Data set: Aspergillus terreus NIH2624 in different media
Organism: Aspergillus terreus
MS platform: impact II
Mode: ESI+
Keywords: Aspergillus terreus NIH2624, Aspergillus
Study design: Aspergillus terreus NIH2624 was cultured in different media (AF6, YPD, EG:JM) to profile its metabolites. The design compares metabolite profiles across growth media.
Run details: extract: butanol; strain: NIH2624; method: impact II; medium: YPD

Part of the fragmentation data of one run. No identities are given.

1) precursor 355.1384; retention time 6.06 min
| ProductMz | RA |
| --- | --- |
| 144.0964 | 22 |
| 160.0451 | 21 |
| 170.0914 | 4 |
| 178.0560 | 7 |
| 188.0403 | 12 |
| 194.1126 | 14 |
| 196.0921 | 9 |
| 200.1600 | 100 |
| 201.1630 | 5 |
| 206.0517 | 6 |
| 211.0461 | 5 |
| 214.0567 | 6 |
| 235.0827 | 4 |
| 240.1194 | 12 |
| 265.0939 | 4 |
| 280.1271 | 7 |
| 289.1064 | 9 |
| 307.1167 | 7 |

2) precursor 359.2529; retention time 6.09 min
| ProductMz | RA |
| --- | --- |
| 136.0698 | 3 |
| 144.0961 | 15 |
| 145.0991 | 1 |
| 152.1019 | 1 |
| 154.1535 | 18 |
| 155.1569 | 1 |
| 158.1122 | 1 |
| 170.1122 | 3 |
| 186.0866 | 2 |
| 198.1077 | 1 |
| 198.1445 | 3 |
| 200.1600 | 100 |
| 201.1632 | 9 |
| 204.1338 | 4 |
| 210.1111 | 1 |
| 214.1760 | 1 |
| 216.1191 | 2 |
| 250.1403 | 2 |

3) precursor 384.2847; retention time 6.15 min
| ProductMz | RA |
| --- | --- |
| 156.0755 | 23 |
| 165.0606 | 13 |
| 169.1282 | 34 |
| 173.1235 | 37 |
| 174.1230 | 14 |
| 174.1438 | 29 |
| 183.1443 | 100 |
| 184.1480 | 14 |
| 188.1597 | 22 |
| 190.0812 | 30 |
| 190.1541 | 17 |
| 193.1287 | 12 |
| 195.0508 | 11 |
| 220.1291 | 17 |
| 221.1243 | 87 |
| 222.1276 | 13 |
| 279.1320 | 10 |
| 357.1793 | 13 |

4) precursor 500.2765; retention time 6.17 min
| ProductMz | RA |
| --- | --- |
| 154.1174 | 5 |
| 171.1441 | 10 |
| 210.0873 | 10 |
| 228.0980 | 44 |
| 229.1012 | 6 |
| 238.0825 | 5 |
| 256.0939 | 8 |
| 323.1736 | 11 |
| 334.2105 | 8 |
| 341.1848 | 7 |
| 352.2214 | 6 |
| 368.1956 | 6 |
| 387.1908 | 13 |
| 454.2697 | 4 |
| 482.2653 | 13 |
| 483.2679 | 4 |
| 498.2615 | 6 |
| 500.2760 | 100 |

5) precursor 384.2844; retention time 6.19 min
| ProductMz | RA |
| --- | --- |
| 154.1536 | 2 |
| 165.0600 | 3 |
| 169.1284 | 100 |
| 170.1317 | 9 |
| 173.1235 | 10 |
| 185.1601 | 4 |
| 188.0659 | 2 |
| 188.1597 | 49 |
| 189.1632 | 5 |
| 193.1292 | 2 |
| 197.1237 | 10 |
| 221.1245 | 12 |
| 222.1279 | 1 |
| 228.0979 | 4 |
| 274.1049 | 7 |
| 279.1319 | 1 |
| 287.2306 | 4 |
| 357.1792 | 2 |

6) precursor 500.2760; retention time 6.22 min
| ProductMz | RA |
| --- | --- |
| 171.1443 | 9 |
| 210.0872 | 15 |
| 228.0978 | 48 |
| 229.1014 | 9 |
| 256.0938 | 7 |
| 289.1885 | 7 |
| 299.1726 | 6 |
| 317.1839 | 8 |
| 323.1728 | 13 |
| 325.1520 | 9 |
| 334.2105 | 18 |
| 341.1839 | 5 |
| 352.2216 | 10 |
| 387.1910 | 10 |
| 461.2285 | 9 |
| 482.2651 | 17 |
| 483.2681 | 6 |
| 500.2762 | 100 |

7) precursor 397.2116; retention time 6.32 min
| ProductMz | RA |
| --- | --- |
| 211.1400 | 5 |
| 232.0570 | 5 |
| 250.1405 | 100 |
| 251.1436 | 18 |
| 251.1716 | 4 |
| 251.2087 | 8 |
| 279.2043 | 4 |
| 285.2147 | 21 |
| 286.2171 | 3 |
| 299.2306 | 55 |
| 300.2344 | 12 |
| 369.1798 | 29 |
| 370.1840 | 5 |
| 394.2330 | 17 |
| 394.2691 | 8 |
| 394.3056 | 11 |
| 395.2189 | 11 |
| 397.2112 | 27 |

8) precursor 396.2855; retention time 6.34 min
| ProductMz | RA |
| --- | --- |
| 138.1217 | 47 |
| 140.1377 | 14 |
| 154.1537 | 31 |
| 166.0813 | 9 |
| 170.0916 | 21 |
| 181.1652 | 11 |
| 184.1073 | 55 |
| 204.1337 | 22 |
| 206.1127 | 19 |
| 232.0562 | 11 |
| 232.1069 | 11 |
| 250.1406 | 68 |
| 251.1429 | 13 |
| 251.2088 | 38 |
| 299.2302 | 100 |
| 300.2338 | 15 |
| 394.3051 | 18 |
| 396.2847 | 20 |

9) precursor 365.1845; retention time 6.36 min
| ProductMz | RA |
| --- | --- |
| 120.0757 | 4 |
| 130.0591 | 8 |
| 154.1536 | 4 |
| 200.1601 | 9 |
| 205.0963 | 4 |
| 208.0927 | 3 |
| 215.1501 | 3 |
| 222.1237 | 52 |
| 223.1266 | 9 |
| 226.1398 | 3 |
| 248.1037 | 75 |
| 249.1068 | 16 |
| 268.1306 | 100 |
| 269.1336 | 18 |
| 307.1065 | 3 |
| 362.1738 | 32 |
| 363.1777 | 10 |
| 363.2044 | 7 |

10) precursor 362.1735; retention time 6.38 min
| ProductMz | RA |
| --- | --- |
| 120.0753 | 4 |
| 130.0602 | 5 |
| 154.1535 | 4 |
| 166.0812 | 8 |
| 176.1026 | 4 |
| 200.1601 | 15 |
| 202.0817 | 3 |
| 204.0970 | 6 |
| 205.0981 | 5 |
| 215.1503 | 7 |
| 222.1238 | 54 |
| 223.1269 | 9 |
| 248.1037 | 77 |
| 249.1072 | 19 |
| 268.1306 | 100 |
| 269.1337 | 15 |
| 285.1210 | 6 |
| 362.1741 | 38 |

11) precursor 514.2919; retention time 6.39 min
| ProductMz | RA |
| --- | --- |
| 154.1173 | 17 |
| 171.1443 | 27 |
| 172.1283 | 5 |
| 213.1191 | 4 |
| 238.1034 | 4 |
| 255.1099 | 6 |
| 255.1675 | 7 |
| 323.2309 | 6 |
| 325.1537 | 6 |
| 325.2462 | 6 |
| 352.2209 | 4 |
| 367.2209 | 5 |
| 368.1966 | 8 |
| 401.2074 | 5 |
| 512.2193 | 5 |
| 512.2603 | 4 |
| 512.3066 | 4 |
| 514.2925 | 100 |

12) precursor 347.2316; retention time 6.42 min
| ProductMz | RA |
| --- | --- |
| 120.0753 | 4 |
| 132.0750 | 3 |
| 146.0906 | 2 |
| 154.1537 | 3 |
| 178.0813 | 1 |
| 188.1386 | 67 |
| 189.1419 | 9 |
| 234.1451 | 100 |
| 235.1484 | 15 |
| 236.1510 | 1 |

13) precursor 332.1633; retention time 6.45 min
| ProductMz | RA |
| --- | --- |
| 120.0752 | 10 |
| 131.0434 | 6 |
| 138.0856 | 5 |
| 170.1123 | 5 |
| 172.1104 | 7 |
| 174.0613 | 14 |
| 184.1073 | 100 |
| 185.1105 | 17 |
| 186.0868 | 27 |
| 187.0891 | 4 |
| 192.0723 | 6 |
| 193.0928 | 6 |
| 202.0564 | 7 |
| 218.1160 | 4 |
| 284.1982 | 6 |
| 287.1477 | 5 |
| 329.2211 | 9 |
| 332.1626 | 58 |

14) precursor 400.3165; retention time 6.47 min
| ProductMz | RA |
| --- | --- |
| 120.0756 | 3 |
| 140.1374 | 7 |
| 174.1439 | 35 |
| 183.1444 | 8 |
| 184.1070 | 4 |
| 188.1387 | 42 |
| 188.1606 | 4 |
| 189.1425 | 6 |
| 199.1759 | 34 |
| 200.1796 | 5 |
| 204.1340 | 6 |
| 227.1714 | 3 |
| 232.1084 | 11 |
| 234.1451 | 100 |
| 235.1484 | 16 |
| 287.2308 | 4 |
| 357.1929 | 6 |
| 397.2480 | 3 |

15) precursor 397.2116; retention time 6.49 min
| ProductMz | RA |
| --- | --- |
| 140.1373 | 9 |
| 174.1438 | 18 |
| 183.1443 | 7 |
| 184.1063 | 5 |
| 185.1603 | 4 |
| 188.1384 | 37 |
| 188.1592 | 7 |
| 189.1414 | 5 |
| 199.1759 | 28 |
| 204.1340 | 8 |
| 207.1090 | 4 |
| 226.1403 | 5 |
| 234.1451 | 100 |
| 235.1479 | 15 |
| 250.1394 | 6 |
| 287.2306 | 4 |
| 299.2314 | 10 |
| 355.2004 | 4 |

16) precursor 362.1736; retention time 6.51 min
| ProductMz | RA |
| --- | --- |
| 158.0911 | 8 |
| 169.0830 | 14 |
| 172.1102 | 10 |
| 176.1019 | 9 |
| 188.1389 | 10 |
| 204.0976 | 100 |
| 205.1004 | 16 |
| 216.0800 | 55 |
| 217.0836 | 9 |
| 234.1450 | 9 |
| 242.0769 | 11 |
| 248.1040 | 54 |
| 249.1087 | 9 |
| 263.0789 | 91 |
| 264.0811 | 10 |
| 317.1386 | 36 |
| 318.1438 | 9 |
| 362.1743 | 76 |

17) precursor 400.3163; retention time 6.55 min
| ProductMz | RA |
| --- | --- |
| 185.1600 | 68 |
| 186.1630 | 8 |
| 188.1383 | 8 |
| 188.1597 | 89 |
| 189.1629 | 9 |
| 213.1559 | 9 |
| 234.1451 | 9 |
| 238.0831 | 8 |
| 246.1091 | 8 |
| 248.1037 | 55 |
| 249.1071 | 52 |
| 250.1095 | 7 |
| 263.0789 | 31 |
| 281.0895 | 7 |
| 287.2300 | 8 |
| 396.1589 | 31 |
| 397.1623 | 100 |
| 398.1656 | 18 |

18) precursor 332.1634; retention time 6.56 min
| ProductMz | RA |
| --- | --- |
| 174.1229 | 10 |
| 176.1019 | 8 |
| 184.1077 | 7 |
| 188.1387 | 6 |
| 197.1038 | 6 |
| 214.0574 | 10 |
| 224.1148 | 7 |
| 232.1083 | 100 |
| 233.1124 | 18 |
| 234.1462 | 9 |
| 252.1100 | 8 |
| 257.0889 | 25 |
| 258.0934 | 6 |
| 275.0990 | 11 |
| 295.1165 | 53 |
| 296.1198 | 14 |
| 329.2211 | 7 |
| 332.1636 | 38 |

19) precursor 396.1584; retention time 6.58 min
| ProductMz | RA |
| --- | --- |
| 131.0432 | 4 |
| 146.0545 | 5 |
| 146.0907 | 12 |
| 165.0605 | 8 |
| 185.1602 | 4 |
| 188.0658 | 7 |
| 188.1384 | 8 |
| 188.1597 | 7 |
| 192.0972 | 13 |
| 207.1089 | 23 |
| 234.1454 | 19 |
| 238.0829 | 3 |
| 248.1036 | 70 |
| 248.1612 | 36 |
| 249.1072 | 14 |
| 249.1642 | 7 |
| 291.1679 | 5 |
| 396.1588 | 100 |

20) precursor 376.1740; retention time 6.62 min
| ProductMz | RA |
| --- | --- |
| 151.0815 | 14 |
| 162.0861 | 11 |
| 182.0914 | 12 |
| 182.1129 | 12 |
| 184.0927 | 10 |
| 197.1239 | 26 |
| 214.0836 | 9 |
| 214.1768 | 26 |
| 216.0978 | 10 |
| 228.1349 | 11 |
| 240.1349 | 11 |
| 249.1195 | 11 |
| 269.1247 | 11 |
| 286.1405 | 25 |
| 299.1369 | 100 |
| 300.1405 | 26 |
| 317.1480 | 33 |
| 347.1964 | 10 |

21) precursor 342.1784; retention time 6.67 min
| ProductMz | RA |
| --- | --- |
| 130.0588 | 5 |
| 142.0594 | 7 |
| 170.0547 | 5 |
| 180.0972 | 9 |
| 182.1129 | 5 |
| 186.1085 | 8 |
| 186.1443 | 4 |
| 188.1385 | 69 |
| 194.1125 | 5 |
| 195.1813 | 11 |
| 198.1233 | 31 |
| 199.1262 | 5 |
| 200.1236 | 6 |
| 204.9309 | 4 |
| 229.1658 | 23 |
| 230.1705 | 4 |
| 234.1448 | 100 |
| 339.2027 | 5 |

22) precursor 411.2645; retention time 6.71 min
| ProductMz | RA |
| --- | --- |
| 138.1218 | 28 |
| 154.1537 | 15 |
| 166.0811 | 5 |
| 184.1074 | 85 |
| 185.1099 | 13 |
| 198.1231 | 10 |
| 199.1390 | 5 |
| 251.2087 | 27 |
| 252.1194 | 6 |
| 252.2116 | 7 |
| 262.1202 | 7 |
| 313.2464 | 30 |
| 314.2496 | 7 |
| 365.2573 | 22 |
| 366.2609 | 6 |
| 408.3218 | 8 |
| 409.2112 | 8 |
| 411.2639 | 100 |

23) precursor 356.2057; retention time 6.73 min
| ProductMz | RA |
| --- | --- |
| 159.0862 | 27 |
| 184.0822 | 41 |
| 186.0979 | 50 |
| 194.1129 | 21 |
| 196.1282 | 17 |
| 202.0930 | 13 |
| 206.1136 | 11 |
| 210.1103 | 12 |
| 214.0937 | 38 |
| 226.0822 | 64 |
| 240.0734 | 42 |
| 257.1003 | 100 |
| 258.0843 | 37 |
| 258.1039 | 15 |
| 266.1722 | 12 |
| 283.0797 | 28 |
| 301.0912 | 72 |
| 302.0935 | 14 |

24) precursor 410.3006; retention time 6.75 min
| ProductMz | RA |
| --- | --- |
| 138.1221 | 66 |
| 139.1253 | 5 |
| 154.1537 | 47 |
| 155.1570 | 5 |
| 166.1180 | 2 |
| 200.1599 | 6 |
| 251.2086 | 73 |
| 252.2121 | 13 |
| 267.2406 | 8 |
| 268.2437 | 1 |
| 279.2044 | 3 |
| 297.2147 | 7 |
| 298.2177 | 1 |
| 313.2467 | 100 |
| 314.2499 | 19 |
| 315.2523 | 3 |
| 408.3225 | 2 |
| 410.3009 | 37 |

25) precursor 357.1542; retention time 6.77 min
| ProductMz | RA |
| --- | --- |
| 168.0961 | 7 |
| 170.0908 | 7 |
| 180.0972 | 6 |
| 184.0816 | 6 |
| 194.1140 | 7 |
| 195.1167 | 6 |
| 196.1288 | 5 |
| 198.0865 | 9 |
| 202.0825 | 6 |
| 209.1960 | 5 |
| 210.1445 | 5 |
| 226.0827 | 100 |
| 227.0858 | 11 |
| 240.0729 | 6 |
| 257.0997 | 12 |
| 266.1731 | 8 |
| 296.1616 | 6 |
| 301.0909 | 9 |

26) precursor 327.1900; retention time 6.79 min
| ProductMz | RA |
| --- | --- |
| 116.0645 | 9 |
| 122.0908 | 21 |
| 138.0855 | 18 |
| 140.1014 | 11 |
| 154.1180 | 21 |
| 166.0812 | 100 |
| 167.0847 | 9 |
| 168.0967 | 44 |
| 182.1125 | 15 |
| 184.1072 | 9 |
| 188.1024 | 11 |
| 194.0775 | 13 |
| 204.0618 | 12 |
| 212.1388 | 21 |
| 228.0619 | 25 |
| 250.0687 | 13 |
| 283.1617 | 9 |
| 327.1898 | 12 |

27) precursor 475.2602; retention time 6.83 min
| ProductMz | RA |
| --- | --- |
| 208.1293 | 17 |
| 214.1763 | 12 |
| 248.1037 | 36 |
| 261.0638 | 16 |
| 281.0894 | 42 |
| 299.1004 | 24 |
| 303.2041 | 36 |
| 309.0850 | 100 |
| 310.0882 | 25 |
| 321.2159 | 30 |
| 327.0962 | 50 |
| 392.1606 | 23 |
| 394.1754 | 29 |
| 440.1816 | 72 |
| 441.1855 | 15 |
| 448.2809 | 23 |
| 462.2970 | 60 |
| 475.2599 | 75 |

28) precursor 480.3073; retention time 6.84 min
| ProductMz | RA |
| --- | --- |
| 194.1127 | 100 |
| 208.1290 | 31 |
| 232.1083 | 14 |
| 233.1245 | 19 |
| 271.1205 | 16 |
| 295.1623 | 24 |
| 303.2040 | 37 |
| 305.2195 | 14 |
| 321.2153 | 45 |
| 323.1589 | 37 |
| 324.1624 | 14 |
| 418.2324 | 13 |
| 448.2813 | 25 |
| 462.2965 | 58 |
| 463.2993 | 17 |
| 477.2185 | 45 |
| 478.2220 | 22 |
| 480.3079 | 75 |

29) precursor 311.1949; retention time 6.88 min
| ProductMz | RA |
| --- | --- |
| 114.0495 | 3 |
| 124.0338 | 4 |
| 124.1064 | 4 |
| 134.0909 | 4 |
| 142.0441 | 6 |
| 152.1017 | 100 |
| 153.1051 | 14 |
| 154.1173 | 6 |
| 154.1534 | 6 |
| 170.1124 | 11 |
| 180.0973 | 4 |
| 181.1292 | 4 |
| 194.1130 | 8 |
| 198.1084 | 6 |
| 200.1605 | 10 |
| 206.0794 | 5 |
| 235.0830 | 3 |
| 263.0786 | 9 |

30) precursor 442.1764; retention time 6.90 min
| ProductMz | RA |
| --- | --- |
| 146.0544 | 6 |
| 164.0529 | 5 |
| 188.0663 | 19 |
| 194.1130 | 6 |
| 226.0826 | 6 |
| 227.1146 | 4 |
| 232.1085 | 32 |
| 233.1122 | 8 |
| 238.0820 | 5 |
| 252.1345 | 4 |
| 255.1096 | 100 |
| 256.1132 | 18 |
| 279.0739 | 9 |
| 280.1310 | 19 |
| 281.1336 | 5 |
| 286.1990 | 9 |
| 294.1470 | 6 |
| 439.2225 | 7 |

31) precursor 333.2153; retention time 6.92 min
| ProductMz | RA |
| --- | --- |
| 120.0753 | 8 |
| 121.0784 | 1 |
| 130.0805 | 4 |
| 140.1377 | 43 |
| 141.1410 | 4 |
| 158.1488 | 2 |
| 174.1227 | 8 |
| 175.1257 | 1 |
| 186.1440 | 100 |
| 187.1473 | 12 |
| 307.1997 | 1 |

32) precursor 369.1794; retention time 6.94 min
| ProductMz | RA |
| --- | --- |
| 120.0756 | 7 |
| 148.1067 | 7 |
| 165.0611 | 7 |
| 174.1229 | 83 |
| 175.1253 | 13 |
| 176.1023 | 7 |
| 180.0969 | 4 |
| 220.1293 | 100 |
| 221.1278 | 20 |
| 222.0596 | 7 |
| 269.1260 | 8 |
| 295.1785 | 7 |
| 311.1949 | 8 |
| 313.1171 | 11 |
| 314.1185 | 4 |
| 341.1847 | 40 |
| 342.1880 | 8 |
| 369.1797 | 32 |

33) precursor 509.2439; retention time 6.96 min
| ProductMz | RA |
| --- | --- |
| 154.1170 | 28 |
| 171.1439 | 25 |
| 172.1289 | 23 |
| 194.1123 | 24 |
| 208.1293 | 29 |
| 228.0996 | 28 |
| 232.1086 | 69 |
| 264.1206 | 28 |
| 268.2965 | 25 |
| 345.1582 | 22 |
| 348.1590 | 43 |
| 362.1387 | 23 |
| 482.2664 | 54 |
| 496.2823 | 86 |
| 506.3042 | 24 |
| 506.5296 | 27 |
| 507.2508 | 19 |
| 509.2459 | 100 |

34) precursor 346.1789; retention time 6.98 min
| ProductMz | RA |
| --- | --- |
| 152.1016 | 2 |
| 186.0869 | 5 |
| 232.1084 | 100 |
| 233.1118 | 18 |
| 234.1146 | 2 |
| 346.1788 | 95 |

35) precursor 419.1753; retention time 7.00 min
| ProductMz | RA |
| --- | --- |
| 144.0755 | 6 |
| 146.0544 | 28 |
| 182.0914 | 6 |
| 188.0661 | 50 |
| 189.0694 | 5 |
| 210.0869 | 14 |
| 210.1229 | 7 |
| 228.0981 | 9 |
| 231.1819 | 6 |
| 232.1084 | 100 |
| 233.1117 | 24 |
| 254.1156 | 5 |
| 261.1563 | 23 |
| 265.0159 | 5 |
| 275.1725 | 19 |
| 289.1525 | 6 |
| 290.1148 | 5 |
| 357.1587 | 5 |

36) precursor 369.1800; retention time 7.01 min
| ProductMz | RA |
| --- | --- |
| 164.0525 | 22 |
| 174.1227 | 23 |
| 182.0917 | 25 |
| 194.0634 | 17 |
| 208.0922 | 19 |
| 210.0864 | 14 |
| 220.1295 | 26 |
| 221.1251 | 26 |
| 222.0596 | 100 |
| 222.1086 | 30 |
| 223.0631 | 12 |
| 250.1280 | 48 |
| 255.1102 | 15 |
| 278.1240 | 26 |
| 295.1782 | 16 |
| 323.1737 | 13 |
| 341.1847 | 75 |
| 369.1806 | 78 |

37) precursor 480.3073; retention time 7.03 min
| ProductMz | RA |
| --- | --- |
| 176.1017 | 17 |
| 208.1288 | 70 |
| 221.1248 | 16 |
| 233.1246 | 22 |
| 245.1977 | 20 |
| 255.1673 | 13 |
| 289.1886 | 58 |
| 303.2044 | 43 |
| 305.2202 | 31 |
| 321.2153 | 47 |
| 336.2252 | 13 |
| 404.2893 | 13 |
| 448.2810 | 100 |
| 449.2839 | 34 |
| 462.2966 | 99 |
| 463.2999 | 21 |
| 477.2269 | 29 |
| 480.3077 | 82 |

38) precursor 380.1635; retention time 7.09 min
| ProductMz | RA |
| --- | --- |
| 131.0434 | 5 |
| 232.1084 | 100 |
| 233.1117 | 18 |
| 234.1147 | 2 |
| 245.1161 | 1 |
| 289.1074 | 2 |
| 380.1635 | 99 |

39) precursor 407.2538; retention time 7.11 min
| ProductMz | RA |
| --- | --- |
| 144.0753 | 4 |
| 146.0544 | 12 |
| 146.0910 | 25 |
| 164.0534 | 7 |
| 165.0605 | 13 |
| 188.0662 | 25 |
| 192.0974 | 23 |
| 193.1292 | 11 |
| 221.1244 | 100 |
| 222.1274 | 11 |
| 248.1612 | 91 |
| 249.1650 | 14 |
| 250.1400 | 5 |
| 292.1884 | 6 |
| 305.1831 | 10 |
| 320.1250 | 6 |
| 336.1897 | 5 |
| 404.1681 | 6 |

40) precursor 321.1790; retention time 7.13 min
| ProductMz | RA |
| --- | --- |
| 134.0908 | 4 |
| 164.0530 | 8 |
| 165.0606 | 12 |
| 203.1388 | 16 |
| 205.1288 | 3 |
| 207.1088 | 4 |
| 219.1704 | 100 |
| 220.1738 | 18 |
| 229.1661 | 2 |
| 233.1251 | 3 |
| 247.1774 | 8 |
| 251.1358 | 2 |
| 261.1204 | 12 |
| 279.1318 | 34 |
| 280.1353 | 5 |
| 293.1836 | 19 |
| 294.1862 | 4 |
| 321.1788 | 8 |

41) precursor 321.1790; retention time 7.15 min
| ProductMz | RA |
| --- | --- |
| 134.0905 | 9 |
| 164.0529 | 20 |
| 165.0605 | 29 |
| 203.1390 | 15 |
| 205.1289 | 7 |
| 207.1083 | 10 |
| 219.1703 | 100 |
| 220.1735 | 18 |
| 233.1248 | 8 |
| 247.1773 | 20 |
| 251.1355 | 6 |
| 261.1205 | 33 |
| 279.1315 | 89 |
| 280.1348 | 16 |
| 293.1835 | 58 |
| 294.1867 | 10 |
| 295.1995 | 9 |
| 321.1794 | 22 |

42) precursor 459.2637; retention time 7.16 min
| ProductMz | RA |
| --- | --- |
| 127.0328 | 2 |
| 206.1494 | 2 |
| 228.0982 | 6 |
| 232.1086 | 100 |
| 233.1116 | 19 |
| 234.1153 | 2 |
| 271.1418 | 2 |
| 298.1412 | 2 |
| 299.1385 | 2 |
| 300.1571 | 4 |
| 300.1934 | 2 |
| 314.1725 | 2 |
| 365.2432 | 2 |
| 413.2581 | 7 |
| 414.2629 | 3 |
| 457.2155 | 2 |
| 457.2451 | 2 |
| 459.2648 | 100 |

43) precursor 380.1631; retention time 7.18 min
| ProductMz | RA |
| --- | --- |
| 128.1005 | 3 |
| 131.0426 | 6 |
| 186.0871 | 7 |
| 194.1122 | 4 |
| 221.1250 | 4 |
| 230.0776 | 5 |
| 232.1084 | 100 |
| 233.1115 | 19 |
| 234.1110 | 3 |
| 270.1116 | 6 |
| 271.1208 | 16 |
| 286.1407 | 9 |
| 287.1444 | 5 |
| 306.1457 | 4 |
| 309.1577 | 4 |
| 334.1420 | 4 |
| 343.1168 | 4 |
| 380.1642 | 96 |

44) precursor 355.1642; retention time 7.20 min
| ProductMz | RA |
| --- | --- |
| 131.0436 | 11 |
| 134.0906 | 13 |
| 164.0535 | 13 |
| 165.0608 | 51 |
| 207.1086 | 47 |
| 208.1105 | 12 |
| 226.0822 | 7 |
| 263.1517 | 8 |
| 267.1103 | 8 |
| 281.1631 | 22 |
| 284.1131 | 9 |
| 285.1203 | 8 |
| 295.1055 | 24 |
| 313.1163 | 97 |
| 314.1194 | 21 |
| 327.1686 | 100 |
| 328.1719 | 18 |
| 355.1642 | 44 |

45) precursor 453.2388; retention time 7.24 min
| ProductMz | RA |
| --- | --- |
| 174.1233 | 24 |
| 178.0814 | 19 |
| 185.0755 | 32 |
| 194.1136 | 20 |
| 221.1242 | 36 |
| 222.1271 | 28 |
| 226.0823 | 52 |
| 226.1548 | 61 |
| 232.1084 | 100 |
| 275.1737 | 43 |
| 294.1459 | 81 |
| 321.1803 | 21 |
| 333.2152 | 21 |
| 413.2599 | 22 |
| 449.2848 | 49 |
| 450.2875 | 25 |
| 451.2601 | 22 |
| 453.2394 | 23 |

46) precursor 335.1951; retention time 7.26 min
| ProductMz | RA |
| --- | --- |
| 140.1379 | 16 |
| 148.1068 | 23 |
| 165.0611 | 13 |
| 166.1179 | 9 |
| 175.1185 | 7 |
| 176.1024 | 15 |
| 178.1180 | 10 |
| 186.1441 | 42 |
| 193.1290 | 12 |
| 221.1247 | 20 |
| 235.1404 | 16 |
| 261.1935 | 19 |
| 279.0740 | 8 |
| 279.1317 | 23 |
| 289.1887 | 7 |
| 307.1997 | 100 |
| 308.2029 | 19 |
| 335.1954 | 42 |

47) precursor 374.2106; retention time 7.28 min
| ProductMz | RA |
| --- | --- |
| 131.0426 | 2 |
| 166.0812 | 2 |
| 183.0395 | 4 |
| 189.1337 | 2 |
| 196.0706 | 2 |
| 201.0496 | 7 |
| 202.0538 | 4 |
| 214.1186 | 3 |
| 214.1386 | 2 |
| 226.1551 | 41 |
| 227.1586 | 7 |
| 228.1342 | 2 |
| 233.0667 | 3 |
| 283.1535 | 3 |
| 289.1884 | 1 |
| 344.1637 | 4 |
| 345.1669 | 1 |
| 374.2106 | 100 |

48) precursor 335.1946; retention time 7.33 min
| ProductMz | RA |
| --- | --- |
| 148.1065 | 29 |
| 160.1065 | 8 |
| 165.0607 | 15 |
| 166.1174 | 10 |
| 175.1179 | 7 |
| 176.1022 | 17 |
| 178.1175 | 12 |
| 193.1292 | 14 |
| 207.1449 | 8 |
| 221.1243 | 22 |
| 235.1404 | 16 |
| 261.1936 | 23 |
| 277.1883 | 7 |
| 279.1319 | 21 |
| 289.1886 | 8 |
| 307.1995 | 100 |
| 308.2026 | 22 |
| 335.1950 | 46 |

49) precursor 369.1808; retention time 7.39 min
| ProductMz | RA |
| --- | --- |
| 148.1067 | 21 |
| 160.1063 | 7 |
| 165.0604 | 14 |
| 166.1171 | 8 |
| 176.1019 | 12 |
| 193.1289 | 11 |
| 210.1443 | 6 |
| 214.1401 | 15 |
| 221.1245 | 64 |
| 222.1280 | 7 |
| 269.1260 | 13 |
| 280.1180 | 6 |
| 295.1776 | 16 |
| 311.1735 | 7 |
| 313.1161 | 23 |
| 341.1847 | 100 |
| 342.1877 | 24 |
| 369.1798 | 64 |

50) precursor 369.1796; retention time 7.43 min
| ProductMz | RA |
| --- | --- |
| 148.1066 | 21 |
| 165.0606 | 13 |
| 166.1175 | 10 |
| 176.1024 | 13 |
| 178.1176 | 6 |
| 193.1290 | 10 |
| 214.1397 | 11 |
| 221.1244 | 53 |
| 222.1279 | 8 |
| 269.1259 | 13 |
| 295.1784 | 14 |
| 311.1736 | 5 |
| 313.1164 | 19 |
| 314.1198 | 5 |
| 323.1736 | 6 |
| 341.1846 | 100 |
| 342.1877 | 24 |
| 369.1799 | 68 |

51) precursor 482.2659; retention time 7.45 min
| ProductMz | RA |
| --- | --- |
| 171.1427 | 5 |
| 194.1132 | 5 |
| 221.1244 | 18 |
| 222.1268 | 5 |
| 244.2606 | 14 |
| 255.1097 | 39 |
| 256.1120 | 6 |
| 258.1278 | 5 |
| 261.1212 | 6 |
| 317.1843 | 5 |
| 320.1848 | 5 |
| 351.1680 | 6 |
| 391.2054 | 5 |
| 448.2803 | 5 |
| 454.2690 | 5 |
| 479.3101 | 6 |
| 480.3106 | 5 |
| 482.2656 | 100 |

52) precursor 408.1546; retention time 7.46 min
| ProductMz | RA |
| --- | --- |
| 140.1376 | 23 |
| 154.1537 | 50 |
| 179.0761 | 12 |
| 197.1239 | 12 |
| 221.1247 | 34 |
| 223.1181 | 14 |
| 250.1398 | 17 |
| 253.2245 | 43 |
| 263.0790 | 100 |
| 263.1375 | 13 |
| 264.0817 | 20 |
| 269.1262 | 9 |
| 279.1320 | 31 |
| 281.0888 | 16 |
| 291.0738 | 26 |
| 307.0691 | 18 |
| 325.1902 | 10 |
| 363.1324 | 19 |

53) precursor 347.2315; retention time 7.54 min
| ProductMz | RA |
| --- | --- |
| 120.0754 | 3 |
| 144.0962 | 2 |
| 154.1537 | 40 |
| 155.1570 | 5 |
| 188.1386 | 3 |
| 200.1602 | 100 |
| 201.1635 | 13 |
| 234.1450 | 1 |

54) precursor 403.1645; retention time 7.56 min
| ProductMz | RA |
| --- | --- |
| 147.0493 | 11 |
| 164.0531 | 100 |
| 182.0915 | 23 |
| 210.0876 | 12 |
| 214.1392 | 12 |
| 255.1099 | 60 |
| 256.1129 | 13 |
| 267.1102 | 19 |
| 279.1317 | 16 |
| 284.1131 | 57 |
| 285.1161 | 13 |
| 293.1472 | 42 |
| 294.1509 | 21 |
| 312.1086 | 20 |
| 329.1629 | 12 |
| 375.1693 | 60 |
| 376.1729 | 16 |
| 403.1647 | 87 |

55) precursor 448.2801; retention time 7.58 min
| ProductMz | RA |
| --- | --- |
| 170.0900 | 3 |
| 172.1069 | 100 |
| 173.1104 | 35 |
| 188.1386 | 48 |
| 189.1419 | 15 |
| 194.1124 | 5 |
| 200.1027 | 5 |
| 221.1248 | 10 |
| 234.1454 | 5 |
| 285.1939 | 26 |
| 286.1974 | 15 |
| 289.1883 | 3 |
| 347.2316 | 40 |
| 348.2350 | 28 |
| 349.2380 | 4 |
| 444.2849 | 11 |
| 445.2889 | 12 |
| 448.2809 | 16 |

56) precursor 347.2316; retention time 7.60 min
| ProductMz | RA |
| --- | --- |
| 120.0754 | 4 |
| 144.0965 | 1 |
| 154.1537 | 40 |
| 155.1569 | 4 |
| 188.1387 | 3 |
| 200.1600 | 100 |
| 201.1634 | 12 |
| 202.1657 | 1 |

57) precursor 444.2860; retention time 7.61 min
| ProductMz | RA |
| --- | --- |
| 140.1375 | 9 |
| 172.1071 | 100 |
| 173.1097 | 12 |
| 178.0813 | 19 |
| 188.1389 | 40 |
| 188.1598 | 6 |
| 189.1431 | 7 |
| 200.1031 | 7 |
| 221.1244 | 27 |
| 227.1715 | 60 |
| 228.1749 | 13 |
| 267.0739 | 17 |
| 285.1936 | 33 |
| 286.1971 | 8 |
| 347.2314 | 46 |
| 348.2349 | 15 |
| 441.2504 | 7 |
| 444.2860 | 15 |

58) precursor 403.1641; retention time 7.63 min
| ProductMz | RA |
| --- | --- |
| 160.0706 | 13 |
| 164.0530 | 100 |
| 182.0913 | 27 |
| 210.0871 | 15 |
| 242.2077 | 20 |
| 248.1246 | 25 |
| 255.1098 | 71 |
| 256.1129 | 13 |
| 267.1102 | 23 |
| 284.1129 | 72 |
| 285.1167 | 14 |
| 293.1472 | 38 |
| 294.1512 | 13 |
| 312.1082 | 30 |
| 329.1635 | 13 |
| 375.1693 | 64 |
| 376.1729 | 21 |
| 403.1649 | 98 |

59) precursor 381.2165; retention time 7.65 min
| ProductMz | RA |
| --- | --- |
| 120.0753 | 4 |
| 132.0750 | 1 |
| 178.0810 | 1 |
| 188.1387 | 53 |
| 189.1420 | 7 |
| 222.1228 | 1 |
| 234.1452 | 100 |
| 235.1484 | 16 |
| 236.1513 | 1 |
| 268.1308 | 2 |

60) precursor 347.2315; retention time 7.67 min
| ProductMz | RA |
| --- | --- |
| 120.0753 | 5 |
| 144.0968 | 1 |
| 154.1538 | 37 |
| 155.1572 | 4 |
| 187.0801 | 1 |
| 188.1386 | 6 |
| 192.1333 | 1 |
| 200.1386 | 1 |
| 200.1601 | 100 |
| 201.1631 | 10 |
| 229.1664 | 1 |
| 232.1297 | 4 |
| 233.1329 | 1 |
| 234.1446 | 2 |
| 240.2298 | 2 |
| 271.1788 | 1 |
| 274.1564 | 1 |
| 344.2352 | 2 |

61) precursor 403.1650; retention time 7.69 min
| ProductMz | RA |
| --- | --- |
| 164.0530 | 94 |
| 165.0566 | 11 |
| 176.1022 | 11 |
| 182.0916 | 26 |
| 200.1028 | 14 |
| 210.0868 | 23 |
| 226.0824 | 79 |
| 227.0858 | 12 |
| 255.1103 | 69 |
| 267.1107 | 17 |
| 284.1135 | 59 |
| 285.1176 | 11 |
| 293.1476 | 16 |
| 312.1087 | 30 |
| 329.1634 | 15 |
| 375.1692 | 80 |
| 376.1731 | 16 |
| 403.1652 | 100 |

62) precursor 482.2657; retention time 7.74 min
| ProductMz | RA |
| --- | --- |
| 183.1438 | 25 |
| 194.1138 | 9 |
| 198.0885 | 11 |
| 210.0870 | 11 |
| 211.1409 | 22 |
| 221.1241 | 15 |
| 245.1247 | 8 |
| 245.1844 | 10 |
| 255.1091 | 33 |
| 279.1823 | 8 |
| 322.1645 | 8 |
| 323.1730 | 34 |
| 324.1767 | 8 |
| 328.1315 | 13 |
| 448.2804 | 9 |
| 479.2893 | 11 |
| 480.5132 | 11 |
| 482.2656 | 100 |

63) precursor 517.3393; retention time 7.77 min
| ProductMz | RA |
| --- | --- |
| 146.1124 | 4 |
| 188.1385 | 8 |
| 197.1604 | 14 |
| 210.0867 | 4 |
| 225.1553 | 13 |
| 245.1615 | 55 |
| 246.1644 | 6 |
| 255.1101 | 10 |
| 273.1571 | 100 |
| 274.1602 | 21 |
| 323.1739 | 4 |
| 344.2315 | 6 |
| 354.1222 | 4 |
| 370.2687 | 4 |
| 372.2274 | 15 |
| 373.2310 | 4 |
| 482.2638 | 9 |
| 483.2682 | 4 |

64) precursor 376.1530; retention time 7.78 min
| ProductMz | RA |
| --- | --- |
| 120.0767 | 23 |
| 144.0751 | 34 |
| 172.0696 | 20 |
| 181.0830 | 33 |
| 188.1389 | 68 |
| 209.0796 | 23 |
| 210.0866 | 30 |
| 220.1295 | 20 |
| 228.0998 | 21 |
| 228.1362 | 19 |
| 234.1449 | 100 |
| 258.1230 | 18 |
| 263.1511 | 29 |
| 276.1918 | 24 |
| 277.0979 | 19 |
| 302.1136 | 23 |
| 312.1371 | 19 |
| 330.1485 | 33 |

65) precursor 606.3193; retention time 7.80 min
| ProductMz | RA |
| --- | --- |
| 175.1070 | 8 |
| 178.0813 | 3 |
| 303.1717 | 3 |
| 317.0937 | 3 |
| 319.1427 | 11 |
| 362.1375 | 4 |
| 369.0923 | 3 |
| 378.1561 | 48 |
| 379.1611 | 16 |
| 425.0878 | 2 |
| 429.2167 | 11 |
| 430.2199 | 4 |
| 447.2279 | 100 |
| 448.2316 | 33 |
| 449.2342 | 7 |
| 470.9049 | 3 |
| 478.0703 | 3 |
| 606.3187 | 22 |

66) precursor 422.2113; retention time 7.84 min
| ProductMz | RA |
| --- | --- |
| 154.1537 | 5 |
| 175.1069 | 58 |
| 176.1096 | 7 |
| 194.1119 | 7 |
| 221.0664 | 4 |
| 228.0985 | 6 |
| 229.1397 | 5 |
| 235.1404 | 15 |
| 263.0778 | 30 |
| 263.1724 | 5 |
| 274.1566 | 26 |
| 275.1588 | 6 |
| 281.0874 | 5 |
| 291.0731 | 10 |
| 307.0938 | 10 |
| 312.1581 | 6 |
| 396.2832 | 6 |
| 422.2110 | 100 |

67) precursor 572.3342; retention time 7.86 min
| ProductMz | RA |
| --- | --- |
| 194.1118 | 2 |
| 216.0848 | 9 |
| 245.1827 | 2 |
| 285.1558 | 4 |
| 286.1607 | 2 |
| 288.1076 | 6 |
| 328.1537 | 3 |
| 343.1635 | 2 |
| 344.1712 | 36 |
| 345.1753 | 10 |
| 353.2231 | 2 |
| 395.2338 | 3 |
| 413.2429 | 100 |
| 414.2462 | 25 |
| 415.2492 | 5 |
| 546.2647 | 2 |
| 570.3259 | 2 |
| 572.3335 | 12 |

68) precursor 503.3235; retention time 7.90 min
| ProductMz | RA |
| --- | --- |
| 164.0529 | 15 |
| 174.1222 | 24 |
| 188.1384 | 18 |
| 222.1236 | 81 |
| 223.1272 | 18 |
| 231.1451 | 58 |
| 234.1445 | 19 |
| 238.0827 | 16 |
| 255.1095 | 58 |
| 259.1410 | 100 |
| 268.2960 | 17 |
| 286.1654 | 32 |
| 287.1700 | 18 |
| 341.2208 | 32 |
| 355.2363 | 16 |
| 381.2158 | 77 |
| 382.2197 | 25 |
| 501.2536 | 29 |

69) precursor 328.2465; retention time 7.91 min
| ProductMz | RA |
| --- | --- |
| 121.0965 | 40 |
| 133.0957 | 62 |
| 135.0745 | 57 |
| 135.1110 | 43 |
| 140.1373 | 45 |
| 147.1105 | 40 |
| 149.0896 | 41 |
| 149.1264 | 39 |
| 151.1064 | 81 |
| 154.1530 | 63 |
| 165.1231 | 82 |
| 167.1371 | 47 |
| 195.1317 | 47 |
| 214.1762 | 68 |
| 228.1921 | 100 |
| 247.2021 | 34 |
| 277.2125 | 74 |
| 284.0791 | 37 |

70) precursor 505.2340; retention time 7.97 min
| ProductMz | RA |
| --- | --- |
| 188.1376 | 33 |
| 194.1133 | 15 |
| 222.1237 | 100 |
| 223.1271 | 19 |
| 226.0574 | 13 |
| 228.0971 | 13 |
| 234.1451 | 26 |
| 239.2324 | 14 |
| 259.1405 | 20 |
| 268.2972 | 54 |
| 334.2325 | 19 |
| 346.1428 | 14 |
| 347.1953 | 14 |
| 377.2070 | 19 |
| 381.2168 | 89 |
| 382.2202 | 27 |
| 427.1703 | 15 |
| 503.2365 | 14 |

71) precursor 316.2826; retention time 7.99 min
| ProductMz | RA |
| --- | --- |
| 119.0795 | 9 |
| 121.0968 | 7 |
| 123.1111 | 6 |
| 133.0950 | 18 |
| 135.1105 | 7 |
| 137.0899 | 11 |
| 147.1120 | 12 |
| 149.1269 | 8 |
| 155.1015 | 10 |
| 161.1269 | 13 |
| 163.1432 | 7 |
| 175.1425 | 9 |
| 194.1124 | 7 |
| 219.1709 | 8 |
| 219.2075 | 6 |
| 245.2231 | 9 |
| 255.2290 | 100 |
| 256.2317 | 20 |

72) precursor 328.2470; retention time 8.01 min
| ProductMz | RA |
| --- | --- |
| 121.0959 | 17 |
| 123.0751 | 26 |
| 125.0903 | 20 |
| 133.0955 | 27 |
| 135.0742 | 18 |
| 135.1110 | 48 |
| 145.0966 | 17 |
| 151.1063 | 33 |
| 153.1220 | 74 |
| 161.1274 | 22 |
| 163.1068 | 51 |
| 165.1224 | 91 |
| 170.0913 | 27 |
| 179.1382 | 35 |
| 181.1173 | 100 |
| 198.1441 | 22 |
| 249.2172 | 18 |
| 277.2136 | 47 |

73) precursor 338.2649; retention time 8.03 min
| ProductMz | RA |
| --- | --- |
| 148.1060 | 31 |
| 164.0535 | 11 |
| 165.0609 | 50 |
| 166.1173 | 13 |
| 176.1017 | 16 |
| 187.1175 | 11 |
| 193.1288 | 25 |
| 220.0711 | 37 |
| 221.1242 | 45 |
| 261.1215 | 19 |
| 261.1932 | 30 |
| 278.1337 | 10 |
| 279.1307 | 48 |
| 293.1473 | 14 |
| 307.1995 | 100 |
| 308.2018 | 35 |
| 335.1948 | 51 |
| 336.1957 | 14 |

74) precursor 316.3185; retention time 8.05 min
| ProductMz | RA |
| --- | --- |
| 119.0807 | 1 |
| 121.0957 | 1 |
| 135.1112 | 1 |
| 159.1114 | 1 |
| 167.0558 | 2 |
| 168.0580 | 1 |
| 184.0703 | 1 |
| 219.1694 | 1 |
| 254.2803 | 2 |
| 255.2288 | 4 |
| 255.2846 | 1 |
| 256.2319 | 1 |
| 267.1300 | 1 |
| 272.2925 | 4 |
| 273.2937 | 1 |
| 298.3080 | 24 |
| 299.3115 | 6 |
| 316.3191 | 100 |
